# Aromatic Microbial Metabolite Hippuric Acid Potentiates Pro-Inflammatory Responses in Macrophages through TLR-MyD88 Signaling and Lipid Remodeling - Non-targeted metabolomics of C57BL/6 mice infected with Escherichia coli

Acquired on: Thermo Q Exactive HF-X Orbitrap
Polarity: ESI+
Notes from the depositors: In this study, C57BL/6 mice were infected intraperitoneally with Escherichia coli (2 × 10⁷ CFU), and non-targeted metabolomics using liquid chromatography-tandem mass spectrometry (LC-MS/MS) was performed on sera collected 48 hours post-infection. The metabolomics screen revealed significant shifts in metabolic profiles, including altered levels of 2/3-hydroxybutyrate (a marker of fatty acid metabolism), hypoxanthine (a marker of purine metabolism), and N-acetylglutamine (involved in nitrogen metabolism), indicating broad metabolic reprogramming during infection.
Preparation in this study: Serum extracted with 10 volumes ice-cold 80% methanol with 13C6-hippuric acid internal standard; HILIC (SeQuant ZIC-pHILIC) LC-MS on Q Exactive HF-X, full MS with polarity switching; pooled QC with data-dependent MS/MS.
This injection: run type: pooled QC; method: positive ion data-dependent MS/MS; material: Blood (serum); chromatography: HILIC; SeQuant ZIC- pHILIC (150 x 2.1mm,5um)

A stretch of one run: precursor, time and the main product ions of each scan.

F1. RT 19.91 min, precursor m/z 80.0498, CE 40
       M/Z  Intensity
---------------------
   50.7599         34
   58.3170         33
   66.7930         32
   70.0758         30
   74.5623         31
   80.0497       1000

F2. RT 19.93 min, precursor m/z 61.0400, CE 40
       M/Z  Intensity
---------------------
   50.1621         12
   50.2188         12
   50.3045         11
   53.4007         11
   54.3231         10
   55.8919         11
   56.5295         11
   57.9256         10
   57.9290         12
   61.0400       1000

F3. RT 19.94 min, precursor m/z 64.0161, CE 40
       M/Z  Intensity
---------------------
   49.9993        928
   50.2613        770
   50.6365        801
   50.9205        913
   52.7271        785
   55.3204        753
   55.6603        795
   57.1788        703
   57.4564        891
   59.4609        801
   59.5716        896
   59.5938       1000
   60.2886        821
   60.4478        781
   61.4136        750
   61.8243       1000
   61.9681        987

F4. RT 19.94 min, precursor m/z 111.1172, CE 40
       M/Z  Intensity
---------------------
   55.0547         83
   69.0701        190
   70.0654       1000
   83.0606        255

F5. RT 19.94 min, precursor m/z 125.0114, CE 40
       M/Z  Intensity
---------------------
   66.9136        800
   84.0166        694
   97.0762       1000
  113.9874        849

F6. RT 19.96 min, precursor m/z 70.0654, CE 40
       M/Z  Intensity
---------------------
   56.9254         34
   70.0654       1000

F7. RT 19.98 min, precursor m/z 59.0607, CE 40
       M/Z  Intensity
---------------------
   59.0495        139
   59.0607       1000

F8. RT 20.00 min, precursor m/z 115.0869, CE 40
       M/Z  Intensity
---------------------
   69.0704        310
   70.0735        298
   72.0811        712
   80.0578        304
   98.0603       1000
  115.0871        875

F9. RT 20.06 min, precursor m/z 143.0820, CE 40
       M/Z  Intensity
---------------------
   61.5062         77
  107.0464         81
  129.5243         75
  143.0820       1000

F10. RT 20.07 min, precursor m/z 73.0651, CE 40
       M/Z  Intensity
---------------------
   73.0650       1000
   73.0842        200

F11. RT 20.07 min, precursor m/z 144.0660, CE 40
       M/Z  Intensity
---------------------
   65.1714        652
   96.1953        855
  111.0492        659
  144.0668       1000

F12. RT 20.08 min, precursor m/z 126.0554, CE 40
       M/Z  Intensity
---------------------
   79.0875         84
  108.0453         71
  126.0554       1000

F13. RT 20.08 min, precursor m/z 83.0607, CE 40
       M/Z  Intensity
---------------------
   55.0547        137
   83.0606       1000

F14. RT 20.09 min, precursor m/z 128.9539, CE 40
       M/Z  Intensity
---------------------
   51.8915        113
   54.7251        117
   62.9821        247
  107.2600        107
  128.9540       1000

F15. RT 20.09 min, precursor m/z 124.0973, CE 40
       M/Z  Intensity
---------------------
   92.9447       1000
  115.0812        801
  122.0522        829

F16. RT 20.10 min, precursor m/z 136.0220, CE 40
       M/Z  Intensity
---------------------
  109.0109         56
  136.0220       1000

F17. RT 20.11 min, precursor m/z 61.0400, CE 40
       M/Z  Intensity
---------------------
   61.0400       1000

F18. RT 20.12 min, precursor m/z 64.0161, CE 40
       M/Z  Intensity
---------------------
   52.7469       1000

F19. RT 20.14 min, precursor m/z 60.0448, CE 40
       M/Z  Intensity
---------------------
   60.0447        958
   60.0560       1000
   60.0812        232

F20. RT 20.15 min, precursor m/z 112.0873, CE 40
       M/Z  Intensity
---------------------
   70.0654       1000
   95.0603        662
  112.0874        958

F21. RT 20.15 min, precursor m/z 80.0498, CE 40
       M/Z  Intensity
---------------------
   69.2844         29
   80.0497       1000

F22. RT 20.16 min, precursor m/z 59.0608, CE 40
       M/Z  Intensity
---------------------
   59.0607       1000

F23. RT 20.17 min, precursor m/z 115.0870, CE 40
       M/Z  Intensity
---------------------
   55.0546        158
   72.0812        359
   98.0603        854
  115.0868       1000

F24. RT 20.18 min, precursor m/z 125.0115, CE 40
       M/Z  Intensity
---------------------
   97.0763       1000
   98.0176        632
  117.8731        624

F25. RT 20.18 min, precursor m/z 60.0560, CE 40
       M/Z  Intensity
---------------------
   50.0253         67
   56.3271         54
   60.0560       1000

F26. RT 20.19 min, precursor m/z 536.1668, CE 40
       M/Z  Intensity
---------------------
   73.0473        278
   91.0576        247
  149.0459        220
  167.0561        335
  225.0444        117
  269.8223         94
  281.0505        124
  283.0332        107
  299.0620       1000
  299.0961        122
  344.9778        173
  349.8958         98
  358.7218         87
  503.1100        131

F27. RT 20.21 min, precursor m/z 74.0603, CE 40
       M/Z  Intensity
---------------------
   56.0498        103
   74.0602       1000

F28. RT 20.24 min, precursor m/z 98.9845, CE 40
       M/Z  Intensity
---------------------
   71.0492         30
   87.9495         31
   98.9844       1000

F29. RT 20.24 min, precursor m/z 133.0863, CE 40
       M/Z  Intensity
---------------------
   72.9933        431
  105.0702       1000
  106.0722        395

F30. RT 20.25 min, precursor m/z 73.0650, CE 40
       M/Z  Intensity
---------------------
   73.0651       1000
   73.0844        196

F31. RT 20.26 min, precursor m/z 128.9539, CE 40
       M/Z  Intensity
---------------------
   62.9822        208
   69.0702         85
  128.9538       1000

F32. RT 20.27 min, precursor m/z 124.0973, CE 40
       M/Z  Intensity
---------------------
   68.0124        939
   83.0603       1000

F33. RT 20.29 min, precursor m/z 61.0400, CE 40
       M/Z  Intensity
---------------------
   51.3238         14
   61.0400       1000

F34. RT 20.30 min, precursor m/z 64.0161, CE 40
       M/Z  Intensity
---------------------
   58.3415       1000

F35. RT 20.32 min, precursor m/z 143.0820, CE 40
       M/Z  Intensity
---------------------
   66.1012         83
   69.6709         80
   88.6972         71
  115.0870         80
  135.9007         81
  143.0822       1000

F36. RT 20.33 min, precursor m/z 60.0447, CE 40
       M/Z  Intensity
---------------------
   53.6926         69
   60.0447       1000

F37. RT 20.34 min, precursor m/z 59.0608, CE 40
       M/Z  Intensity
---------------------
   53.4947         18
   59.0607       1000

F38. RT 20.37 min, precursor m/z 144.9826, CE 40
       M/Z  Intensity
---------------------
   52.8108        467
   57.3341        326
   63.6325        370
   65.7841        347
  121.2910        453
  121.9665       1000

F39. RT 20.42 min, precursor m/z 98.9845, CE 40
       M/Z  Intensity
---------------------
   50.9760         27
   51.0562         26
   98.9845       1000

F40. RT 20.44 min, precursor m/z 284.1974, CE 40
       M/Z  Intensity
---------------------
   57.0702        348
   60.0812        783
   89.0600        672
   98.9832        314
  128.1326        364
  142.1448        335
  193.1355        489
  239.1399       1000
  278.9453        359
